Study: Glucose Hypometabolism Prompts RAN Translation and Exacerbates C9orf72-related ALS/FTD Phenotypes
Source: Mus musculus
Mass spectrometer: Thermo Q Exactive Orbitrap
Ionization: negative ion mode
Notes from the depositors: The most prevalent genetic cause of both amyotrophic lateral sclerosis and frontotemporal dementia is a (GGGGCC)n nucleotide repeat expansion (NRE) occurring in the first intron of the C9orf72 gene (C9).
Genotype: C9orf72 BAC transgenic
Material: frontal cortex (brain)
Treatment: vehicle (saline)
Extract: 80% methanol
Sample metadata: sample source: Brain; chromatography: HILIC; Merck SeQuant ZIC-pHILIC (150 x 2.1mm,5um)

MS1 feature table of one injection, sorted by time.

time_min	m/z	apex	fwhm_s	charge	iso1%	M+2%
7.96	222.011	2.8e4	13	-	-	-
7.96	175.042	2.0e4	18	-	-	-
7.98	122.025	1.5e5	59	-	-	-
7.98	263.041	1.4e5	16	-	-	-
7.98	114.024	9.8e4	15	-	-	-
7.98	133.031	6.6e4	14	-	-	-
7.98	310.114	2.4e4	11	-	-	-
7.98	300.112	2.3e4	15	-	-	-
7.98	204.087	2.2e4	6	-	-	-
7.98	146.983	2.2e4	14	-	-	-
7.98	314.981	1.4e4	27	-	-	-
8.00	262.989	1.8e5	18	-	-	-
8.00	126.998	6.5e4	14	-	-	-
8.00	180.059	4.2e4	11	-	-	-
8.02	366.963	1.1e5	19	1	12	-
8.02	231.036	9.4e4	15	-	-	-
8.02	298.989	6.5e4	16	-	-	-
8.02	148.040	1.6e4	19	-	-	-
8.05	167.001	3.7e4	16	-	-	-
8.05	365.966	3.5e4	16	-	-	-
8.05	141.011	2.7e4	8	-	-	-
8.07	89.034	1.2e5	15	-	-	-
8.07	198.074	9.3e4	11	-	-	-
8.07	272.883	4.4e4	10	-	-	-
8.07	89.038	3.6e4	10	-	-	-
8.07	213.004	2.9e4	19	-	-	-
8.07	195.906	2.9e4	10	-	-	-
8.09	217.035	5.9e4	9	-	-	-
8.09	290.037	4.1e4	9	-	-	-
8.09	256.236	3.3e4	6	-	-	-
8.09	139.999	2.9e4	133	-	-	-
8.09	205.071	2.4e4	6	-	-	-
8.11	286.912	5.9e4	20	-	-	-
8.11	122.033	3.4e4	132	-	-	-
8.11	256.995	2.6e4	22	-	-	-
8.11	256.095	2.2e4	6	-	-	-
8.11	250.057	2.0e4	13	-	-	-
8.11	291.027	2.0e4	13	-	-	-
8.13	170.997	1.3e5	36	-	-	-
8.13	364.087	8.7e4	14	-	-	-
8.13	240.969	4.7e4	316	-	-	-
8.13	99.045	1.9e4	13	-	-	-
8.13	199.097	1.6e4	11	-	-	-
8.13	390.981	1.5e4	8	-	-	-
8.15	196.059	1.0e5	13	-	-	-
8.15	340.924	3.3e4	15	-	-	-
8.15	138.987	3.0e4	104	-	-	-
8.15	446.090	3.0e4	14	-	-	-
8.15	169.062	2.7e4	99	-	-	-
8.15	283.079	2.4e4	15	-	-	-
8.15	328.964	2.2e4	15	-	-	-
8.15	139.007	2.2e4	27	-	-	-
8.15	288.021	1.8e4	5	-	-	-
8.15	318.061	1.6e4	10	-	-	-
8.17	220.996	3.4e4	22	-	-	-
8.17	209.934	3.2e4	11	-	-	-
8.17	159.030	3.2e4	131	-	-	-
8.17	310.902	2.8e4	16	-	-	-
8.17	174.962	2.6e4	18	-	-	-
8.17	284.267	2.6e4	19	-	-	-
8.17	87.045	2.3e4	34	-	-	-
8.17	140.973	1.6e4	13	-	-	-
8.19	161.009	5.8e4	29	-	-	-
8.19	196.073	2.0e4	11	-	-	-
8.19	234.921	1.5e4	10	-	-	-
8.19	191.039	1.4e4	14	-	-	-
8.19	421.002	1.4e4	11	-	-	-
8.21	232.924	1.2e5	24	-	-	-
8.21	210.931	1.1e5	57	-	-	-
8.21	125.900	5.8e4	19	-	-	-
8.21	235.039	4.0e4	11	-	-	-
8.21	288.909	2.9e4	21	-	-	-
8.21	233.924	2.0e4	14	-	-	-
8.21	88.012	1.8e4	9	-	-	-
8.21	145.087	1.8e4	84	-	-	-
8.21	141.061	1.7e4	19	-	-	-
8.21	320.997	1.5e4	12	-	-	-
8.21	144.045	1.4e4	14	-	-	-
8.21	163.061	1.3e4	14	-	-	-
8.23	156.963	5.5e4	12	-	-	-
8.23	132.868	4.6e4	36	-	-	-
8.23	237.950	3.2e4	5	-	-	-
8.23	192.066	2.3e4	87	-	-	-
8.23	236.992	2.1e4	75	-	-	-
8.23	169.050	1.7e4	15	-	-	-
8.23	188.056	1.7e4	26	-	-	-
8.23	177.019	1.7e4	63	-	-	-
8.23	251.041	1.5e4	16	-	-	-
8.25	211.082	7.4e4	11	-	-	-
8.25	229.997	3.3e4	27	-	-	-
8.25	345.015	2.2e4	13	-	-	-
8.25	374.992	1.9e4	15	-	-	-
8.25	154.026	1.9e4	14	-	-	-
8.25	159.077	1.9e4	7	-	-	-
8.25	116.043	1.8e4	10	-	-	-
8.25	157.025	1.7e4	44	-	-	-
8.25	100.985	1.7e4	6	-	-	-
8.25	172.098	1.6e4	13	-	-	-
8.25	198.954	1.5e4	16	-	-	-
8.25	396.983	1.3e4	9	-	-	-
8.28	89.001	1.1e5	10	-	-	-
8.28	322.114	5.0e4	14	-	-	-
8.28	187.038	3.8e4	12	-	-	-
8.28	347.025	3.8e4	24	-	-	-
8.28	161.036	2.5e4	32	-	-	-
8.28	229.000	1.7e4	30	-	-	-
8.28	181.051	1.5e4	12	-	-	-
8.28	441.224	1.5e4	7	-	-	-
8.30	234.033	5.9e4	131	-	-	-
8.30	141.023	3.5e4	36	-	-	-
8.30	204.087	3.0e4	9	-	-	-
8.30	168.066	2.2e4	50	-	-	-
8.30	238.108	1.9e4	27	-	-	-
8.30	100.012	1.8e4	65	-	-	-
8.32	151.020	8.9e4	15	-	-	-
8.32	151.031	8.2e4	15	-	-	-
8.32	686.141	3.5e4	12	-	-	-
8.34	303.060	1.9e5	12	1	13	-
8.34	108.020	5.5e4	17	-	-	-
8.34	344.029	5.5e4	11	-	-	-
8.34	303.997	4.4e4	12	-	-	-
8.34	325.967	4.2e4	14	-	-	-
8.34	163.003	3.1e4	16	-	-	-
8.34	357.089	2.3e4	9	-	-	-
8.34	179.014	1.9e4	19	-	-	-
8.34	326.018	1.7e4	7	-	-	-
8.34	153.002	1.7e4	5	-	-	-
8.36	325.042	9.5e4	12	-	-	-
8.36	292.041	6.1e4	11	-	-	-
8.36	129.032	5.5e4	11	-	-	-
8.36	223.138	5.0e4	15	-	-	-
8.36	119.039	3.5e4	30	-	-	-
8.36	147.066	2.8e4	10	-	-	-
8.36	176.056	2.8e4	14	-	-	-
8.36	374.044	2.4e4	10	-	-	-
8.36	368.027	2.3e4	9	-	-	-
8.36	138.031	2.3e4	73	-	-	-
8.36	337.014	2.0e4	15	-	-	-
8.36	381.030	1.8e4	22	-	-	-
8.36	192.958	1.8e4	71	-	-	-
8.36	141.092	1.6e4	16	-	-	-
8.36	177.030	1.4e4	24	-	-	-
8.38	319.078	8.9e4	11	1	21	-
8.38	279.060	8.1e4	9	-	-	-
8.38	379.978	7.8e4	12	-	-	-
8.38	125.900	5.3e4	22	-	-	-
8.38	150.017	4.4e4	14	-	-	-
8.38	224.023	3.5e4	12	-	-	-
8.38	286.024	2.9e4	7	-	-	-
8.38	349.125	2.8e4	16	-	-	-
8.38	315.032	2.3e4	11	-	-	-
8.38	291.027	2.2e4	43	-	-	-
8.38	232.020	2.0e4	6	-	-	-
8.38	165.055	1.9e4	93	-	-	-
8.38	227.201	1.7e4	48	-	-	-
8.38	185.994	1.7e4	9	-	-	-
8.40	303.000	5.8e4	11	-	-	-
8.40	202.026	5.3e4	49	-	-	-
8.40	155.008	4.8e4	6	-	-	-
8.40	140.046	2.2e4	67	-	-	-
8.40	244.965	1.8e4	11	-	-	-
8.40	241.217	1.8e4	15	-	-	-
8.40	124.051	1.8e4	10	-	-	-
8.42	149.944	3.3e4	27	-	-	-
8.42	321.051	2.1e4	9	-	-	-
8.42	219.007	2.0e4	17	-	-	-
8.42	255.012	1.6e4	34	-	-	-
8.42	181.062	1.5e4	42	-	-	-
8.42	123.045	1.3e4	7	-	-	-
8.44	169.017	1.8e5	11	-	-	-
8.44	189.088	3.1e4	24	-	-	-
8.44	343.053	2.4e4	16	-	-	-
8.44	152.046	2.3e4	46	-	-	-
8.44	103.004	2.0e4	24	-	-	-
8.44	140.973	1.9e4	74	-	-	-
8.46	189.004	9.3e4	36	-	-	-
8.46	128.072	3.0e4	20	-	-	-
8.48	182.013	3.5e4	7	-	-	-
8.48	134.865	2.9e4	33	-	-	-
8.48	189.030	2.2e4	14	-	-	-
8.48	209.934	1.7e4	11	-	-	-
8.48	292.031	1.6e4	17	-	-	-
8.48	179.071	1.5e4	14	-	-	-
8.50	347.036	8.0e4	9	-	-	-
8.50	307.043	5.6e4	7	-	-	-
8.50	265.030	1.9e4	6	-	-	-
8.50	153.055	1.6e4	16	-	-	-
8.50	201.077	1.4e4	30	-	-	-
8.50	118.030	1.4e4	26	-	-	-
8.52	169.087	7.3e4	199	-	-	-
8.52	302.122	4.4e4	10	-	-	-
8.52	328.975	3.2e4	6	-	-	-
8.52	213.013	2.8e4	14	-	-	-
8.52	112.023	2.6e4	42	-	-	-
8.52	116.043	1.8e4	27	-	-	-
8.52	141.061	1.4e4	7	-	-	-
8.54	236.953	7.5e4	24	1	19	-
8.54	237.950	5.4e4	11	-	-	-
8.54	314.930	3.8e4	7	-	-	-
8.54	315.927	2.5e4	6	-	-	-
8.54	295.920	1.8e4	5	-	-	-
8.54	391.908	1.7e4	5	-	-	-
8.54	166.014	1.5e4	24	-	-	-
8.57	131.010	4.8e4	12	-	-	-
8.57	183.027	2.0e4	9	-	-	-
8.57	282.010	1.5e4	19	-	-	-
8.57	219.175	1.4e4	9	-	-	-
8.59	253.031	2.0e5	18	-	-	-
8.59	143.991	1.1e5	14	-	-	-
8.59	256.059	2.5e4	15	-	-	-
8.59	172.098	1.6e4	52	-	-	-
8.59	101.981	1.5e4	9	-	-	-
8.61	206.103	9.3e4	9	-	-	-
8.61	220.082	3.5e4	9	-	-	-
8.61	364.052	1.5e4	15	-	-	-
8.61	251.015	1.4e4	9	-	-	-
8.63	281.107	9.8e4	8	1	11	-
8.63	263.097	8.1e4	8	-	-	-
8.63	228.083	6.2e4	6	-	-	-
8.63	347.025	5.5e4	9	-	-	-
8.63	198.090	3.0e4	8	-	-	-
8.63	272.062	2.8e4	10	-	-	-
8.63	308.099	2.1e4	6	-	-	-
8.63	326.110	1.9e4	20	-	-	-
8.63	195.044	1.9e4	25	-	-	-
8.63	272.026	1.9e4	8	-	-	-
8.63	154.062	1.7e4	16	-	-	-
8.63	163.061	1.4e4	19	-	-	-
8.63	269.075	1.4e4	6	-	-	-
8.65	194.103	7.7e4	8	-	-	-
8.65	343.187	5.7e4	9	-	-	-
8.65	123.989	2.3e4	15	-	-	-
8.65	191.039	1.7e4	33	-	-	-
8.65	173.093	1.7e4	11	-	-	-
8.65	118.014	1.4e4	24	-	-	-
8.67	242.052	1.4e5	10	-	-	-
8.67	256.086	5.7e4	15	-	-	-
8.67	142.975	5.4e4	20	-	-	-
8.67	80.975	4.8e4	17	-	-	-
8.67	209.004	2.9e4	19	-	-	-
8.67	254.033	1.7e4	20	-	-	-
8.69	146.966	1.7e5	13	-	-	-
8.69	187.010	1.1e5	17	-	-	-
8.69	193.035	3.4e4	18	-	-	-
8.71	219.014	1.1e5	19	-	-	-
8.71	188.972	3.6e4	10	-	-	-
8.71	160.977	2.8e4	13	-	-	-
8.71	84.991	2.4e4	15	-	-	-
8.71	176.035	2.0e4	54	-	-	-
8.71	265.044	1.9e4	5	-	-	-
8.71	141.985	1.8e4	13	-	-	-
8.71	237.958	1.6e4	8	-	-	-
8.71	188.056	1.5e4	27	-	-	-
8.73	118.918	1.7e5	18	-	-	-
8.73	225.061	3.5e4	17	-	-	-
8.73	248.054	3.3e4	10	-	-	-
8.73	372.093	2.6e4	11	-	-	-
8.73	82.972	2.5e4	15	-	-	-
8.73	256.996	2.4e4	42	-	-	-
8.73	315.927	2.3e4	19	-	-	-
8.73	250.057	1.5e4	36	-	-	-
8.73	100.985	1.5e4	25	-	-	-
8.73	128.010	1.5e4	18	-	-	-
8.73	292.031	1.4e4	15	-	-	-
8.73	211.097	1.4e4	13	-	-	-
8.75	313.931	1.8e5	22	-	-	-
8.75	218.963	7.9e4	20	-	-	-
8.75	354.032	6.7e4	12	-	-	-
8.75	125.900	3.6e4	11	-	-	-
8.75	354.083	3.3e4	15	-	-	-
8.75	284.990	3.2e4	15	-	-	-
8.75	383.122	3.2e4	8	-	-	-
8.75	237.025	1.5e4	11	-	-	-
8.75	338.056	1.3e4	9	-	-	-
8.78	262.069	1.2e5	14	1	13	-
8.78	135.031	5.5e4	10	-	-	-
8.78	344.072	3.6e4	13	-	-	-
8.78	203.067	3.0e4	27	-	-	-
8.78	420.059	1.7e4	9	-	-	-
8.78	284.051	1.6e4	10	-	-	-
8.80	338.073	1.1e5	12	1	13	-
8.80	215.033	7.0e4	15	-	-	-
8.80	217.029	2.5e4	13	-	-	-
8.80	199.072	2.2e4	12	-	-	-
8.80	229.000	2.2e4	26	-	-	-
8.80	251.041	1.7e4	23	-	-	-
8.80	366.993	1.4e4	12	-	-	-
8.82	144.030	1.6e5	17	-	-	-
8.82	122.025	1.5e5	5	-	-	-
8.82	320.011	4.8e4	12	-	-	-
8.82	192.034	4.2e4	13	-	-	-
8.82	116.928	4.2e4	54	-	-	-
8.82	201.113	3.0e4	13	-	-	-
8.82	317.995	1.8e4	8	-	-	-
8.82	225.055	1.8e4	13	-	-	-
8.82	201.004	1.5e4	12	-	-	-
8.84	159.077	1.0e5	10	-	-	-
8.84	268.049	3.6e4	14	-	-	-
8.84	336.057	2.3e4	12	-	-	-
8.84	141.067	1.6e4	14	-	-	-
8.84	323.055	1.4e4	12	-	-	-
8.84	397.988	1.3e4	9	-	-	-
8.84	217.014	1.3e4	13	-	-	-
8.86	125.900	3.9e4	9	-	-	-
8.86	118.969	2.2e4	53	-	-	-
8.88	122.025	1.4e5	10	-	-	-
8.88	89.003	5.2e4	36	-	-	-
8.88	132.067	1.7e4	12	-	-	-
8.88	148.040	1.6e4	53	-	-	-
8.90	202.012	1.3e5	14	1	11	-
8.90	365.035	3.3e4	68	-	-	-
8.90	157.014	3.1e4	22	-	-	-
8.90	138.023	2.9e4	14	-	-	-
8.90	311.062	2.2e4	10	-	-	-
8.90	242.043	2.0e4	14	-	-	-
8.90	199.097	1.3e4	42	-	-	-
8.93	376.065	1.7e4	8	-	-	-
8.95	137.035	2.0e5	14	1	8	-
8.95	436.964	9.9e4	9	-	-	-
8.95	267.025	8.5e4	9	-	-	-
8.95	359.038	7.7e4	9	-	-	-
8.95	350.109	5.7e4	10	-	-	-
8.95	175.025	5.4e4	19	-	-	-
8.95	349.028	3.2e4	9	-	-	-
8.95	167.035	3.0e4	129	-	-	-
8.95	195.906	2.7e4	44	-	-	-
8.95	389.049	2.4e4	7	-	-	-
8.95	345.015	1.9e4	35	-	-	-
8.97	168.078	3.5e4	10	-	-	-
8.97	141.023	3.2e4	44	-	-	-
8.97	255.096	1.4e4	9	-	-	-
8.97	272.944	1.3e4	14	-	-	-
8.99	262.955	1.5e4	21	-	-	-
8.99	127.999	1.5e4	21	-	-	-
8.99	103.957	1.5e4	13	-	-	-
8.99	88.012	1.4e4	13	-	-	-
8.99	124.051	1.4e4	13	-	-	-
9.01	173.093	1.2e5	13	-	-	-
9.01	125.900	4.9e4	12	-	-	-
9.01	118.041	1.8e4	50	-	-	-
9.01	338.998	1.6e4	40	-	-	-
9.01	253.093	1.4e4	47	-	-	-
9.03	157.050	8.5e4	96	-	-	-
9.03	124.954	4.4e4	14	-	-	-
9.03	316.034	2.9e4	12	-	-	-
9.03	124.985	2.8e4	13	-	-	-
9.03	329.018	2.3e4	7	-	-	-
9.03	300.010	2.0e4	16	-	-	-
9.03	186.077	1.6e4	54	-	-	-
9.03	238.994	1.5e4	16	-	-	-
9.06	125.991	1.2e5	12	-	-	-
9.06	125.000	1.9e4	10	-	-	-
9.06	180.030	1.9e4	78	-	-	-
9.08	300.953	1.3e5	13	-	-	-
9.08	299.955	1.1e5	13	1	26	-
9.08	454.911	1.0e5	13	1	20	18
9.08	315.003	3.7e4	14	-	-	-
9.08	119.030	3.5e4	56	-	-	-
9.08	106.981	3.3e4	13	-	-	-
9.08	358.923	2.7e4	10	-	-	-
9.08	113.061	2.6e4	160	-	-	-
9.08	328.984	2.4e4	42	-	-	-
9.08	363.022	2.3e4	17	-	-	-
9.08	285.045	2.3e4	10	-	-	-
9.08	336.964	1.9e4	30	-	-	-
9.08	532.888	1.8e4	10	-	-	-
9.08	119.041	1.7e4	30	-	-	-
9.08	447.034	1.7e4	20	-	-	-
9.08	272.972	1.7e4	7	-	-	-
9.08	141.061	1.7e4	45	-	-	-
9.08	113.989	1.4e4	12	-	-	-
9.10	217.048	1.0e5	14	-	-	-
9.10	307.070	7.9e4	10	-	-	-
9.10	206.994	5.7e4	12	-	-	-
9.10	219.045	4.3e4	13	-	-	-
9.10	79.957	3.4e4	13	-	-	-
9.10	202.969	3.2e4	13	-	-	-
9.10	244.067	2.0e4	7	-	-	-
9.10	169.050	1.8e4	69	-	-	-
9.10	166.014	1.6e4	21	-	-	-
9.12	135.031	4.7e4	18	-	-	-
9.12	168.836	2.6e4	24	-	-	-
9.12	406.902	2.1e4	41	-	-	-
9.12	114.031	2.0e4	16	-	-	-
9.12	115.051	1.9e4	75	-	-	-
9.12	288.997	1.5e4	17	-	-	-
9.12	121.004	1.3e4	10	-	-	-
9.14	122.025	1.5e5	9	1	10	-
9.14	89.047	3.3e4	24	-	-	-
9.14	108.996	2.9e4	13	-	-	-
9.14	215.023	2.2e4	12	-	-	-
9.17	365.075	4.1e4	13	-	-	-
9.17	170.833	3.6e4	26	-	-	-
9.17	335.065	2.4e4	13	-	-	-
9.17	158.040	1.5e4	9	-	-	-
9.19	383.114	1.0e5	14	1	17	-
9.19	203.023	4.4e4	29	-	-	-
9.19	387.026	3.3e4	39	-	-	-
9.19	157.062	2.7e4	40	-	-	-
9.19	239.039	2.4e4	13	-	-	-
